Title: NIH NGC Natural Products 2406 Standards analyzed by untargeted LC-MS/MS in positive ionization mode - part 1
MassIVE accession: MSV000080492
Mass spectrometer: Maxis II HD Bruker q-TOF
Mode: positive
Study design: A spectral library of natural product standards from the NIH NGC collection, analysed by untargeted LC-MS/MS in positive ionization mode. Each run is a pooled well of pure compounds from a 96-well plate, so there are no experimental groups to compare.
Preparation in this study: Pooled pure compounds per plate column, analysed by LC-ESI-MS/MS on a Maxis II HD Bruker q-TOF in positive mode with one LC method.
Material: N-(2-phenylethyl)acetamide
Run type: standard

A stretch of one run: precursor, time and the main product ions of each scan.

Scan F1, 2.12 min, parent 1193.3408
**other peaks (up to 25%)** 299.0541, 318.0681, 353.0615, 365.0650, 371.0773, 383.0759, 401.0847, 420.0992, 438.1125
**main peaks (over 25%)** 287.0549, 317.0657, 341.0666, 419.0962, 437.1089

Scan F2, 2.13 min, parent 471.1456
**other peaks (up to 25%)** 75.0443, 85.0254, 112.0869, 124.0383, 125.0808, 145.0271, 256.1963, 260.0523, 299.1605, 347.0848, 432.0690, 454.1457, 465.2042
**main peaks (over 25%)** 163.0379

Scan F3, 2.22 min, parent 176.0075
**other peaks (up to 25%)** 76.9984, 77.9861, 86.9934, 95.9957, 96.0075, 107.0007, 108.0006, 116.9975, 134.9827, 146.0056
**main peaks (over 25%)** 86.0031, 95.0089, 104.0149, 116.0055

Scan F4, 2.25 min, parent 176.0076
**other peaks (up to 25%)** 86.9888, 87.0068, 96.0052, 104.0145, 107.0010, 125.0095
**main peaks (over 25%)** 76.9982, 86.0038, 95.0082, 116.0058

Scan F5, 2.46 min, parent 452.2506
**other peaks (up to 25%)** 137.0552, 161.0116, 179.0237, 225.0838, 236.1180, 273.1045, 345.1903
**main peaks (over 25%)** 154.9996, 173.0125, 191.0215, 245.1227, 254.1268, 344.1888, 344.6894

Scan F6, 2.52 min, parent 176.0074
**other peaks (up to 25%)** 76.9989, 77.9870, 86.9931, 96.0007, 107.0021, 116.0057, 125.0098
**main peaks (over 25%)** 86.0024, 95.0090, 104.0127

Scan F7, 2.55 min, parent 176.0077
**other peaks (up to 25%)** 76.9989, 95.9980, 106.9973, 125.0080, 146.0065
**main peaks (over 25%)** 86.0022, 95.0088, 104.0140, 116.0042

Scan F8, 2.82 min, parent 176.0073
**other peaks (up to 25%)** 76.9973, 79.9866, 86.9899, 95.9989, 97.9946, 106.9990, 107.0467, 118.0004, 125.0075, 146.0051
**main peaks (over 25%)** 86.0023, 95.0090, 104.0147, 116.0048

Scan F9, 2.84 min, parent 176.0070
**other peaks (up to 25%)** 76.9971, 86.0040, 86.9923, 87.9962, 96.0073, 97.0031, 104.0117, 107.9921, 108.0094, 116.0053, 117.0044, 125.0127, 146.0067
**main peaks (over 25%)** 95.0089

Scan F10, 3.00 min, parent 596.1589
**other peaks (up to 25%)** 95.0474, 198.0159, 282.0650, 301.0400, 319.0464, 441.0853, 545.1116
**main peaks (over 25%)** 105.0329, 123.0441, 179.0013, 197.0135, 215.0222, 343.0810, 404.1042

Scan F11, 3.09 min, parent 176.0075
**other peaks (up to 25%)** 76.9984, 77.9856, 86.9943, 96.0058, 97.9542, 98.9919, 99.0052, 116.0046, 116.9994, 125.0110, 138.0109
**main peaks (over 25%)** 86.0020, 95.0090, 104.0139

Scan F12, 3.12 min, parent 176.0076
**other peaks (up to 25%)** 76.9982, 77.9848, 87.9962, 95.9964, 107.0007, 116.0057, 118.9930, 125.0137, 146.0118
**main peaks (over 25%)** 86.0027, 95.0093, 104.0139

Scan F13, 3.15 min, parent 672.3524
**other peaks (up to 25%)** 105.0681, 107.0854, 121.0989, 131.0825, 135.0758, 153.0537, 167.1061, 196.1028, 425.2186
**main peaks (over 25%)** 149.0949, 177.0899, 195.1013, 213.1115, 407.2084

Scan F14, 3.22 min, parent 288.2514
**other peaks (up to 25%)** 89.0771, 106.0860, 109.1025, 134.9810, 161.0152, 228.1677, 228.2003, 242.9946
**main peaks (over 25%)** 88.0756, 227.2009, 288.2531

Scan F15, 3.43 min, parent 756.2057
**other peaks (up to 25%)** 105.0323, 245.0814, 391.1023
**main peaks (over 25%)** 389.0988, 390.1026

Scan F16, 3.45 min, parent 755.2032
**other peaks (up to 25%)** 121.0983, 169.1066, 177.0560, 242.0711, 249.0539, 390.0899, 390.1744, 438.0766, 438.8867, 439.1960
**main peaks (over 25%)** 105.0311, 389.0993, 437.1892, 438.1988

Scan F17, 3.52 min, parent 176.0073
**other peaks (up to 25%)** 76.9972, 77.9888, 79.0239, 86.9922, 95.9958, 97.9942, 100.9830, 102.9560, 104.0121, 125.0110, 146.0062
**main peaks (over 25%)** 86.0020, 95.0087, 116.0048

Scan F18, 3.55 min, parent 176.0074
**other peaks (up to 25%)** 73.9792, 86.0037, 88.0016, 95.9978, 116.0029, 125.0093, 137.0044, 146.0079
**main peaks (over 25%)** 95.0082, 104.0139

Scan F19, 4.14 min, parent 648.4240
**other peaks (up to 25%)** 85.0956, 89.0589, 107.0848, 121.0654, 149.1000, 164.1246, 191.0912, 193.0824, 248.2026
**main peaks (over 25%)** 87.0429, 103.0394, 247.2073, 291.2317, 648.4290

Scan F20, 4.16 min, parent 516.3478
**other peaks (up to 25%)** 116.1589, 247.2061, 333.2467
**main peaks (over 25%)** 103.0388, 121.0585, 131.0685, 135.0809, 165.0907, 191.0893, 241.1409, 291.2280, 327.1832, 373.1880, 499.3282

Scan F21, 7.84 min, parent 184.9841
**other peaks (up to 25%)** 99.9703, 102.9584, 104.9592, 112.9486, 127.9779, 128.1454, 153.9586, 158.9535
**main peaks (over 25%)** 116.9719, 126.9665

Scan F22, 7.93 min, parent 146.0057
**other peaks (up to 25%)** 70.9574, 71.9270, 87.9256, 98.9610, 100.9419, 114.9740, 115.9756, 117.0043, 118.9272, 130.9741
**main peaks (over 25%)** 72.9358, 90.9451, 116.9059, 134.9186

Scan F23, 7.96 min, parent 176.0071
**other peaks (up to 25%)** 76.9980, 77.9863, 86.9930, 96.0019, 104.0129, 106.9986, 116.0043, 125.0108, 137.0026, 146.0055
**main peaks (over 25%)** 86.0029, 95.0086

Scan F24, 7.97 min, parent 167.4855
**other peaks (up to 25%)** 93.9810, 101.0244, 111.0003, 131.0065, 140.9309, 158.9370
**main peaks (over 25%)** 91.9860, 92.9921, 100.0004, 100.9993, 101.9977, 104.9855, 120.9812, 138.0180

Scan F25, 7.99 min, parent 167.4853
**other peaks (up to 25%)** 78.0145, 80.0084, 84.9879, 93.0179, 101.0020, 109.0050, 111.0050, 120.9787, 133.9906, 138.9986
**main peaks (over 25%)** 99.9998, 101.9977, 102.9686, 155.9544

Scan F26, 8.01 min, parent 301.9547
**other peaks (up to 25%)** 119.0006, 135.9419, 150.9527, 154.9451, 156.9369, 165.0084, 224.9375
**main peaks (over 25%)** 118.9213, 134.9532, 137.0129, 152.9682, 155.0185, 223.9415, 225.0129

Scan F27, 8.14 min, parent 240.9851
**other peaks (up to 25%)** 79.0207, 84.9603, 95.0536, 96.0045, 103.0544, 164.1084
**main peaks (over 25%)** 105.0691

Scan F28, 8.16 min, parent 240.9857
**other peaks (up to 25%)** 79.0185, 79.0524, 84.9573, 95.0490, 102.9660, 103.0546, 105.0477, 122.0975
**main peaks (over 25%)** 105.0688, 164.1040

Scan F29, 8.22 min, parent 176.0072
**other peaks (up to 25%)** 76.9969, 95.9981, 107.0010, 107.9902, 116.0055, 125.0098, 137.0033, 146.0065
**main peaks (over 25%)** 86.0029, 95.0079, 104.0133

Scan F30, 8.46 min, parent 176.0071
**other peaks (up to 25%)** 76.9845, 76.9994, 77.9912, 86.9948, 96.0011, 97.9954, 103.9941, 104.0173, 125.0089
**main peaks (over 25%)** 86.0025, 95.0090, 116.0063

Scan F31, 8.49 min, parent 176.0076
**other peaks (up to 25%)** 77.0004, 78.9638, 86.0019, 105.0154, 116.0051, 146.0058
**main peaks (over 25%)** 86.9923, 95.0085, 104.0142
